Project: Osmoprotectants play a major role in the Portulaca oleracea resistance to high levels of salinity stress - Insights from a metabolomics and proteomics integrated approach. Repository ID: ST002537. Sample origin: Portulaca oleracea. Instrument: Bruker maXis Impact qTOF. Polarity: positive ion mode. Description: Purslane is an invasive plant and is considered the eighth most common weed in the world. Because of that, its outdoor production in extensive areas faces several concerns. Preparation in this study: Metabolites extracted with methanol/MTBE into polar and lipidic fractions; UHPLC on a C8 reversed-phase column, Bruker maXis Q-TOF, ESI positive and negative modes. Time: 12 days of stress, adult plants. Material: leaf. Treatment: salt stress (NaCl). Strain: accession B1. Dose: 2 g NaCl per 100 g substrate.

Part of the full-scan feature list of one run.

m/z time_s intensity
879.743 1015 2.9e3
874.788 1015 1.0e4
686.646 1015 2.7e3
876.795 1015 2.4e3
900.804 1032 1.0e4
905.759 1032 3.0e3
921.733 1033 5.4e3
701.623 1040 5.4e3
697.671 1040 3.8e3
397.384 1041 1.3e4
717.597 1042 7.6e3
696.667 1042 6.5e3
718.600 1043 4.2e3
702.626 1043 3.2e3
398.388 1044 5.2e3
824.772 1048 3.7e3
825.775 1051 2.3e3
926.819 1054 3.2e3
927.823 1056 2.4e3
871.717 1057 2.9e3
850.788 1058 5.8e3
1022.892 1062 2.3e3
409.384 1071 4.2e3
878.810 1072 2.3e3
881.759 1075 3.2e3
876.804 1076 9.2e3
897.733 1076 4.9e3
907.775 1077 2.3e3
457.259 1078 2.3e3
903.823 1081 5.8e3
923.749 1082 4.4e3
902.820 1083 7.5e3
548.404 1083 4.1e3
371.317 1084 4.7e3
725.565 1091 2.3e3
964.814 1092 7.5e3
966.821 1094 2.7e3
969.769 1095 2.4e3
965.818 1095 6.1e3
985.743 1096 3.4e3
471.797 1098 5.6e3
489.807 1098 4.2e3
1221.993 1099 4.3e3
1521.976 1099 3.0e3
531.853 1100 2.7e3
513.843 1100 2.4e3
